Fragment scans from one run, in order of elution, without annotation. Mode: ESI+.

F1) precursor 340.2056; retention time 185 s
{"peak_mz": [133.0829,89.0585,177.1133,155.0960,199.1249,265.1599,133.1030,102.0651,80.0520,221.1358,327.2024,131.0683,146.0933,243.1525,175.1134,135.1026,200.1212,149.0202,111.0709,239.1434,175.0939,322.1887,101.0311,281.1388,168.1008,309.1849,296.1797,320.1831,283.1825,180.1098,121.0264,218.1287,293.1364,157.0845,311.1987,217.1020], "intensity": [100,57,49,20,13,10,8,8,7,7,7,7,7,7,6,5,5,5,5,5,5,5,4,4,4,4,4,4,4,4,4,4,3,3,3,3]}

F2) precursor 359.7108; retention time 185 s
{"peak_mz": [89.0567,133.0831,188.1008,351.1996,210.1102,177.1132,166.0849,233.0663,232.1245,337.1694,102.0664,352.1950,259.1062,243.1495,178.1139,240.1114,241.1152,185.0771,340.2040,91.0745,117.0870,144.0719,254.1386,191.1078,153.0890,305.2416,159.0991,308.1891,147.0761,227.1822,199.1168], "intensity": [100,99,50,45,29,19,19,18,16,15,14,14,14,12,12,11,11,11,11,11,10,10,10,9,9,9,8,8,8,8,8]}

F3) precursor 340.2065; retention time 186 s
{"peak_mz": [89.0598,133.0836,177.1118,221.1326,155.0946,222.1368,141.0554,233.0674,338.2088,147.1038,192.9637,336.2089,134.0844,283.2090,327.2052,280.2558,239.1437,285.1827,139.0502,303.0990,153.0536,322.2019,320.2264,340.2017,319.1960,151.0968,253.0502], "intensity": [100,78,45,38,31,30,29,28,27,27,24,24,21,20,20,18,17,15,14,14,13,13,10,10,10,9,4]}

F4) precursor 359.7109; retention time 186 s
{"peak_mz": [89.0583,133.0838,232.0718,261.1185,265.1555,188.0983,236.1820,351.1915,95.0462,177.1049,305.1478,341.1235,350.2134,276.1583,205.1949,227.0589,277.1695,143.0817,224.0428,114.0922,344.2492,341.2045,229.0986,312.1834,277.0989,280.0815,324.2089], "intensity": [100,77,55,48,41,40,32,32,30,29,29,27,27,26,26,24,24,23,23,21,21,20,20,19,18,14,10]}

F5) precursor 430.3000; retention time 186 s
{"peak_mz": [413.2702,430.2961,415.2812,249.1668,414.2795,133.0828,389.2026,414.3064,235.1484,228.1335,239.1373,335.2082,261.0336,255.1286,311.2134,339.0028,365.1429,340.2010,228.0254,259.1237,293.1862,290.0142,376.1517,411.2311,271.0620,394.2642,193.0995,248.1709,223.1474,371.2372,131.1064,289.1777,348.2314,401.1881,401.0285,291.1691], "intensity": [100,78,34,29,28,23,18,16,16,14,14,14,13,13,13,12,12,12,12,12,12,11,11,11,11,11,11,11,11,11,11,11,10,10,10,9]}

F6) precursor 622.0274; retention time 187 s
{"peak_mz": [622.0312,89.0572,540.0004,475.9859,145.0579,433.1921,357.0351,323.1456,562.5074,579.7854,133.0818,115.0790,606.7847,478.9921,341.1730,227.9090,192.1127,393.9662,475.1345,477.9948,618.8951,246.9228,343.1691,163.9439,234.9968,576.3254,351.9547,454.1946,581.2626,212.9183,476.1583,268.1370,291.9347,491.2717,248.9765,396.9534], "intensity": [100,9,8,7,6,5,5,5,5,5,5,4,4,4,4,4,4,4,4,4,4,4,4,4,4,4,4,4,4,4,4,4,4,3,3,3]}

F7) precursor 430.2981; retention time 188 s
{"peak_mz": [413.2777,133.0875,430.2972,261.0406,249.0334,266.1595,98.0658,228.1185,408.7237,213.1521,241.1047,305.1615,421.2551,428.7075,239.0991,279.1891,301.0809,177.1053,209.1482,195.1241,203.1412,263.1034,370.2404,413.1604,415.1738,168.9909,393.2443,262.0414,394.7322,280.1844,380.2215,263.0836,194.0762,191.0078,89.0553,186.0034], "intensity": [100,42,39,36,24,23,22,22,20,19,19,19,19,19,17,16,16,16,16,16,16,16,16,16,16,16,16,16,16,15,15,15,15,14,14,14]}

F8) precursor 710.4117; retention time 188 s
{"peak_mz": [710.4070,507.4892,219.0930,141.0942,228.1166,258.0976,270.1859,234.0694,607.3275,653.3082,532.2999,481.0940,477.1450,103.0370,216.0970,707.4798,421.0823,528.1899,438.2791,480.2353,97.0634,689.3480,497.2374,504.2282,707.3511,393.1848,503.0729,675.2202,665.3770,416.1687,336.1642,650.0582,694.4447,512.2283,315.1187,520.1990], "intensity": [100,30,26,23,23,22,21,20,20,18,17,16,15,14,14,14,13,12,12,12,12,12,12,12,12,11,11,11,11,11,11,11,11,10,10,9]}

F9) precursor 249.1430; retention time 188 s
{"peak_mz": [249.1463,91.0504,231.1505,206.1313,205.0881,208.0811,80.9470,128.0680,215.0705,231.1119], "intensity": [100,8,8,7,6,5,5,5,3,3]}

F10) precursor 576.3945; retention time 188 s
{"peak_mz": [576.3960,177.1118,203.1465,531.3394,133.0833,129.0605,560.3392,385.2309,499.1613,561.3483,573.3423,367.1796,532.3951,547.2145,375.1896,103.0718,241.1293,424.2491,349.0762,164.1099,176.1077,263.1747,89.0526,283.1836,99.0444,385.1498,147.1027,305.1662,277.1029,265.0545,335.1765,496.1049,542.0673,573.2578,444.2613,532.3384], "intensity": [100,48,27,26,23,19,18,15,15,15,15,14,14,14,14,14,13,13,13,12,12,12,12,12,12,12,11,11,11,11,11,11,11,11,10,10]}

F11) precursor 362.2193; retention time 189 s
{"peak_mz": [133.0833,177.1101,89.0575,221.1370,193.0450,155.0990,124.0798,199.1186,195.1196,102.0670,87.0430,134.0881,193.0713,343.1338,175.0954,279.1198,283.1721,175.1659,243.1547,200.1252,117.0901,184.1744,164.1022,103.0407,149.1189,228.1161,86.0989,237.0718,296.1759,324.2121,344.1437,353.2234,90.0651,178.1139,280.1387,230.1328], "intensity": [100,74,43,26,24,21,19,9,9,8,8,7,7,6,5,5,4,4,4,4,4,4,4,4,4,4,4,4,4,4,4,4,3,3,3,3]}

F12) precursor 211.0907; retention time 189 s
{"peak_mz": [211.0917,153.0927,146.0969,171.9410,149.1277,123.1143,82.0264,132.0885,155.0489,192.8531], "intensity": [100,16,16,16,15,15,14,13,8,3]}

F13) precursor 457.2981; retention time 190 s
{"peak_mz": [133.0840,457.2928,337.2192,147.0987,191.1263,177.1131,441.2473,275.1395,413.2694,323.1994,172.0585,221.1355,292.1792,235.0605,363.1046,381.2963,89.0575,412.7916,205.1430,423.2466,441.1458,132.1016,249.1649,208.0996,435.2123,439.2789,129.0880,355.2278,87.0967,236.1514,438.2460,85.0948,455.7283,252.0320,440.2878,440.2581], "intensity": [100,84,76,71,56,54,52,37,34,33,32,31,30,30,30,29,28,28,27,27,26,26,26,24,24,24,24,23,23,23,23,22,22,22,19,18]}

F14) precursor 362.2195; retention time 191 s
{"peak_mz": [326.2291,251.1964,133.0808,95.0817,221.1335,218.2331,344.2457,110.0717,324.2144,173.1233,89.0546,177.1278,308.2262,233.1601,309.2242,135.1170,106.0686,139.1086,360.2351,113.1339,164.0748,109.1001,121.1011,233.1824,179.1229,262.2107,203.1297,243.1298,280.2189,360.1978,242.1167,344.2020,199.1124,337.2299,231.1640,343.1299], "intensity": [100,38,23,21,18,16,16,16,13,12,12,12,12,12,12,11,11,11,11,10,10,9,9,9,8,8,8,8,8,8,8,7,7,7,7,7]}

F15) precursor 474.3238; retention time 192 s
{"peak_mz": [457.2952,474.3220,133.0804,147.0997,455.2937,457.2278,472.2677,260.1873,458.3062,103.0713,455.0188,172.1036,233.0768,457.1636,358.1540,465.0511,134.0899,471.2327,454.6698,313.0611,270.1387,283.1706,308.2007,221.1400,459.2159,279.1734,392.1887,237.0831,448.7043,191.1326,206.0868,209.1566,227.1386,240.1500,293.1919,400.0495], "intensity": [100,91,41,29,26,22,18,18,17,15,15,15,14,14,13,13,13,12,11,11,11,11,10,10,10,10,10,10,10,10,10,10,10,9,9,9]}

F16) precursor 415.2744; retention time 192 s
{"peak_mz": [89.0556,406.7499,95.0238,155.0965,287.1474,398.2259,357.0670,413.2192,196.0716,379.1025,89.0882,380.0063,362.0962,195.0572,397.1533,275.1588,308.1518,162.0751,179.1101,177.1031,200.0186,396.2428,413.2655,185.0927,197.1130,300.0072,351.0809,323.1818,133.0835,228.1158,351.1469,335.1849], "intensity": [100,94,79,77,73,72,69,66,66,66,64,64,63,61,60,53,53,51,50,49,49,44,44,44,44,41,40,40,39,37,36,30]}

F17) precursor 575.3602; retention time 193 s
{"peak_mz": [133.0840,575.3549,177.1100,570.2667,221.1419,89.0577,275.1557,487.7303,265.1602,191.0683,545.7733,279.1838,136.1013,216.0879,521.2483,495.2166,427.1357,443.2348,239.1623,538.2768,399.1864,345.1622,367.2380,426.2805,558.3673,290.8976,178.1144,297.2013,567.3386,501.2899,383.0813,128.8444,274.1469,513.3247,568.3266,353.1367], "intensity": [100,82,50,33,31,26,26,24,24,24,23,23,22,22,22,21,21,20,19,19,18,18,18,18,18,18,17,16,16,15,15,14,14,14,14,13]}

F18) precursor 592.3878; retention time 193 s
{"peak_mz": [592.3909,575.3604,133.0823,153.1493,577.3702,177.1085,339.2778,257.0861,362.2549,575.3145,575.4532,305.1643,589.3531,408.2401,499.2986,577.3167,429.2733,191.1275,589.3077,356.1118,455.6777,377.0998,355.1577,239.1233,323.1394,371.1339,367.2315,570.2023,300.1107,221.1302,399.2471,424.2337,551.9932,335.2218,267.9352,459.2906], "intensity": [100,56,38,11,11,9,9,9,8,8,8,8,8,8,8,8,7,7,7,7,7,7,7,6,6,6,6,6,6,6,6,5,5,5,5,5]}

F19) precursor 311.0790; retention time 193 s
{"peak_mz": [311.0820,218.0214,309.1332,170.0486,293.1457,309.1573,291.1343,135.0717,153.0776,143.0865,227.1402,201.0049,237.1321,97.1040,161.1292,149.0221,219.0237,227.1152,156.0894,266.0951,167.0648,273.1042,234.0643,160.0987,207.9221,223.0637], "intensity": [100,33,18,16,15,11,10,8,7,6,6,6,6,5,5,5,5,5,4,4,4,4,3,3,2,1]}

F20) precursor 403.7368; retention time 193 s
{"peak_mz": [193.0461,133.0815,188.1004,89.0589,395.2285,194.0595,217.0984,254.1354,111.0406,189.0998,90.0618,211.1235,277.0971,171.0751,395.7289,244.0875,384.7486,388.1957,385.2824,357.1778,177.1139,249.1064,88.1070,228.1540,239.1419,93.0729,103.0701,307.2237,206.1513,225.0338,193.1294,227.2102,266.1524,324.2159,187.1490,104.0740], "intensity": [100,77,70,68,66,44,39,38,36,35,34,34,34,33,33,31,31,31,28,28,28,27,24,24,23,23,22,22,22,21,20,20,20,20,19,18]}

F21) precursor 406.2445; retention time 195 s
{"peak_mz": [133.0844,193.0492,177.1079,406.2450,89.0584,124.0794,221.1387,265.1628,243.1478,194.0492,131.0704,155.0984,115.0953,239.1517,395.7093,396.7185,308.2004,286.8918,226.2158,389.1704,130.0760,237.0770,90.0611,117.0926,199.1273,404.2182,263.1465,345.2986,123.0634,195.1393,397.2372,87.0407,368.2030,157.0902,158.1017,225.0847], "intensity": [100,30,25,22,18,18,18,11,9,9,7,6,5,5,5,4,4,4,4,4,4,4,4,4,4,4,4,3,3,3,3,3,3,3,3,3]}

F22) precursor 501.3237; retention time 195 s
{"peak_mz": [177.1081,133.0835,89.0570,501.3240,147.0983,235.1515,381.2494,367.2254,279.1763,425.2771,221.1389,249.1695,391.2583,236.9541,103.0784,457.2979,425.7144,143.1207,191.1244,100.1090,226.1040,431.1909,115.0764,210.1398,173.1386,175.1003,310.2191,464.2754,283.1828,326.1869,89.0786,471.7369,309.1805,131.0716,166.0878,467.2508], "intensity": [100,90,63,43,30,25,23,20,20,19,19,18,17,16,15,15,14,14,14,14,13,13,13,13,13,13,13,13,12,12,11,11,11,11,11,11]}

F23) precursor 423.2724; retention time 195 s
{"peak_mz": [133.0843,177.1100,417.2386,406.2507,414.7624,89.0579,415.2616,210.1137,416.2534,221.1451,243.1544,318.7567,403.2169,398.2509,90.0622,396.7253,199.1252,196.0854,89.0884,133.1066,241.1138,131.0735,393.2712,372.2290,283.1783,276.1540,188.1024,277.0958,189.0355,384.7390,166.0885,239.1501,279.1009,209.0804,265.1601,298.6750], "intensity": [100,51,45,42,36,33,23,22,15,14,13,12,11,11,10,10,10,10,9,9,9,9,8,8,8,8,8,8,8,8,7,7,7,7,7,7]}

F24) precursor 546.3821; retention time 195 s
{"peak_mz": [546.3796,501.3265,288.0544,239.1036,543.6058,133.0791,231.1062,289.1505,324.1754,90.0601,313.0441,394.1982,223.9254,371.2268,415.0981,245.0777,111.0423,272.1490,342.2292,89.0550,375.2041,375.9994,415.2432,533.2338,243.1177,290.9090,429.2792,147.0973,225.0131,409.2560,178.1134,235.1577,492.7794,309.2100,327.1066,372.0421], "intensity": [100,21,15,13,13,11,11,11,11,11,10,10,10,10,10,9,9,9,9,9,9,9,9,9,8,8,8,8,8,8,8,8,8,8,8,8]}

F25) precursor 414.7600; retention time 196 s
{"peak_mz": [103.0395,177.1100,117.0538,133.0859,175.0907,265.1585,89.0539,413.1835,89.0796,180.0311,248.0741,331.1931,155.0974,193.0926,134.0859,82.0699,398.2483,295.1868,117.0866,131.0672,221.1482,277.1514,315.1136,406.2419,226.1142,322.2446,262.1604,178.0990,188.1003,354.1786,412.1887,87.0270,189.1072,324.0488,179.1269,196.1239], "intensity": [100,86,54,52,52,50,48,41,38,28,28,28,27,26,26,25,24,23,22,22,22,21,21,21,21,21,19,19,18,18,18,18,17,17,16,16]}

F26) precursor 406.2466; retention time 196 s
{"peak_mz": [89.0579,133.0854,193.0454,199.1238,406.2472,91.0671,155.0974,221.1355,362.2515,175.1012,390.9129,103.0356,107.0842,87.0460,180.1041,131.0837,193.1301,244.1484,377.2158,395.7273,175.1433,317.1420,269.0413,240.1484,396.1519,324.1932,168.1077,223.1516,404.2043,388.2032,389.2069,259.1124,344.2469,370.2026,263.1537,354.9659], "intensity": [100,69,63,63,53,39,32,25,21,21,21,20,19,17,17,17,16,15,15,14,14,13,13,13,13,13,12,12,12,12,12,12,12,12,12,11]}

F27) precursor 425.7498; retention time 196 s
{"peak_mz": [309.1931,177.1106,89.0594,320.6902,144.0709,177.1463,416.2799,262.1214,384.7397,325.6682,267.1896,384.1712,232.1271,205.1231,133.0798,188.1019,193.1062,237.1263,362.0313,133.1011,423.1384,424.2013,143.0861,164.0290,354.2159,131.0712,191.0851,405.1952,168.0981,213.1086,257.1436,291.1669,417.2435,134.0888,326.1699], "intensity": [100,96,94,65,65,64,62,61,60,57,55,54,54,52,51,51,51,51,50,49,49,46,46,46,46,44,44,44,43,43,41,41,41,40,40]}

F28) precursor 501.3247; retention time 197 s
{"peak_mz": [177.1105,501.3303,89.0567,133.0813,191.1250,331.1418,323.1991,481.2762,381.2335,453.3438,265.1398,327.2018,288.1083,221.1357,324.2269,177.0839,294.1414,358.2008,222.1087,304.2068,347.1071,370.2362,321.1539,436.3105,499.2083,315.1494,410.0919,484.2868,344.1653,147.0956,235.1544,103.0803,450.2364,478.2413,249.1870,453.7620], "intensity": [100,69,66,64,55,54,48,47,41,38,38,38,37,36,36,31,30,29,29,28,27,26,25,25,25,24,24,24,24,23,23,23,23,23,22,22]}

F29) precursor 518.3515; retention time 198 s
{"peak_mz": [501.3277,518.3585,502.3310,516.2542,133.0834,348.1591,278.1020,191.1304,89.0569,502.3876,235.1529,134.1032,246.9823,157.0453,177.1103,308.2099,323.1572,405.1866,304.1974,306.2075,371.1638,445.1105,481.2873,283.1785,308.1875,341.2080,272.1825,206.1199,215.0936,367.2483,386.1491,403.1771,502.2184,187.1055,318.1179,279.1534], "intensity": [100,98,57,45,37,31,25,23,23,23,22,22,22,22,21,21,21,20,20,20,19,19,19,18,18,18,18,17,17,17,17,16,16,16,15,15]}

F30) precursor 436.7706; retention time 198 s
{"peak_mz": [133.0842,177.1108,89.0563,309.1947,435.2228,221.1364,199.1205,232.1372,353.2233,406.2155,283.1654,429.2615,252.1709,117.0914,265.1638,166.0895,134.0886,239.1466,221.1667,428.7600,298.6747,428.2623,90.0648,362.2165,210.1096,222.1400,243.1480,433.2147,429.7459,87.0439,144.0739,130.0763,217.0000,274.1748,339.7105], "intensity": [100,46,40,24,20,16,13,12,12,11,10,9,8,8,8,8,8,7,7,7,7,7,7,6,6,6,6,6,6,6,6,6,5,5,5]}

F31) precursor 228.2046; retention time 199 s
{"peak_mz": [183.1491,149.0584,193.0822,207.0151,158.0469,117.9781,156.1397], "intensity": [100,35,19,15,12,10,8]}

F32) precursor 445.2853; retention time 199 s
{"peak_mz": [427.2847,133.0828,193.0425,177.1078,428.2909,205.1369,428.2570,436.7655,103.0369,191.1239,431.1918,89.0569,221.1379,384.2509,263.1767,147.1023,102.0693,134.0891,177.0558,161.1173,243.1505,353.2129,235.1414,351.2273,274.1673,293.2000,254.1317,425.1755,235.0871,325.2127,167.0877,326.9788,375.1890,439.2382,189.1016,425.2383], "intensity": [100,57,45,40,38,27,25,24,22,18,15,14,11,11,11,11,10,10,9,9,9,9,8,8,8,8,8,8,8,8,8,8,8,8,7,7]}

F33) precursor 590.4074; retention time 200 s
{"peak_mz": [590.4078,133.0815,177.1117,523.2922,134.0870,333.1711,327.1938,89.0615,316.1787,195.1239,402.1765,167.1400,421.2521,411.2254,269.1237,379.7160,133.1254,147.0979,261.1529,367.1945,264.0777,523.9374,224.1559,473.1273,229.1221,131.1161,236.0964,511.2614,199.0868,363.1765,588.4054,87.0391,303.1045,560.0978,565.9147,495.2500], "intensity": [100,23,15,7,7,6,6,6,6,6,6,5,5,5,5,5,5,5,5,5,5,5,5,5,4,4,4,4,4,4,4,4,4,4,4,4]}

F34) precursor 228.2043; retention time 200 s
{"peak_mz": [183.1474,115.0996,139.1116,211.0566,211.0935,228.2030,133.0945,183.9843], "intensity": [100,60,51,51,45,33,30,19]}

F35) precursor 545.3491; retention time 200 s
{"peak_mz": [133.0847,545.3487,177.1078,89.0569,131.0671,543.2184,527.3075,235.1440,175.0946,523.8457,206.1459,228.1136,211.1463,253.1605,283.1330,279.1788,364.2349,379.2823,266.1631,395.2790,88.0474,381.2531,404.0191,536.7486,469.3015,486.6767,221.1356,480.7703,310.1996,325.2203,105.0891,385.2290,295.6930,520.3047,102.0594,147.0956], "intensity": [100,75,47,35,30,22,21,20,18,17,15,14,14,14,13,13,12,12,12,12,12,11,11,11,10,10,10,10,10,10,10,10,10,10,9,9]}

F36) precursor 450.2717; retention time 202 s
{"peak_mz": [133.0839,89.0584,177.1105,450.2754,221.1388,191.0931,146.0907,193.0535,253.1284,239.1419,238.0739,448.2250,198.1267,216.1576,287.1684,281.0960,283.0362,189.0464,117.0854,441.2587,284.1594,278.1215,111.0714,135.0932,415.2418,448.7314,176.1039,277.1790,243.1401,164.0997,155.0925,134.0957,261.1274,204.1215,334.2231,200.0131], "intensity": [100,66,58,36,26,11,10,9,8,8,8,7,7,7,6,6,6,6,6,5,5,5,5,5,5,5,5,5,5,5,5,5,5,4,4,4]}

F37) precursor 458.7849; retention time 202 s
{"peak_mz": [177.1113,133.0844,199.1222,89.0584,283.1749,221.1443,457.2255,265.1634,103.0352,427.2448,103.0737,87.0402,124.0767,147.0894,386.2289,439.2428,285.1931,426.1780,326.1121,411.2246,442.2533,208.1348,276.1252,175.0923,450.7635,287.1678,443.2544,436.7824,458.7907,196.0808,209.0916,441.2536,134.0875,263.1610,245.1322,89.0784], "intensity": [100,90,20,19,19,13,13,13,12,12,12,11,11,10,10,10,9,9,8,8,8,8,8,8,7,7,7,7,7,7,7,7,7,7,7,7]}

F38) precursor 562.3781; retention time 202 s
{"peak_mz": [562.3777,133.0855,103.0790,560.2435,560.0476,297.0999,411.2742,138.0946,160.0922,281.0318,234.0169,207.1003,470.2696,519.9207,384.6974,279.1811,353.1001,305.1878,433.2284,377.2251,337.0157,273.1592,348.2413,542.2442,559.3373,175.0938,529.2296,177.1148,304.0753,371.2178,368.2278,422.9505,238.1327,548.3466,351.2058,247.1314], "intensity": [100,47,43,31,29,27,25,24,23,23,22,22,21,21,20,20,20,20,20,19,19,19,19,18,18,18,18,18,18,18,17,17,17,17,17,16]}

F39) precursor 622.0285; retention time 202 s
{"peak_mz": [622.0299,133.0831,177.1069,619.8651,477.9816,620.3866,611.3958,556.6257,611.3464,475.9999,306.1457,431.2522,218.1004,547.8645,189.0460,436.1923,294.1648,447.1715,481.2522,558.0100,586.1079,437.2546,534.2370,572.3362,332.9499,540.0075,602.0047,118.0723,168.0020,289.9352,455.9953,604.8955,287.1555,289.9884,322.1028,331.1719], "intensity": [100,21,16,11,9,9,9,9,8,8,7,7,7,7,6,6,6,6,6,6,6,6,6,6,6,6,6,6,6,5,5,5,5,5,5,5]}

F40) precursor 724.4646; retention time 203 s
{"peak_mz": [724.4659,133.0826,177.1087,89.0565,707.4519,191.1243,405.1955,287.0050,529.6965,277.0966,147.0905,484.2237,324.2175,209.0773,399.1671,582.7834,711.4594,247.1210,722.3516,173.1163,87.0492,696.9484,567.2070,373.1209,459.2549,281.1153,689.4597,109.0742,163.0585,505.1769,565.0994,275.1643,424.0452,525.2937,513.0788,722.4001], "intensity": [100,19,13,11,10,7,5,5,4,4,4,4,4,4,4,4,4,4,3,3,3,3,3,3,3,3,3,3,3,3,3,3,3,3,2,2]}

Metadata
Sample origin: Homo sapiens
Mass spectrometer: maXis
Preparation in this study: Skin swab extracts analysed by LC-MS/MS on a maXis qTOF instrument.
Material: skin swab extract
Project: skin swabs
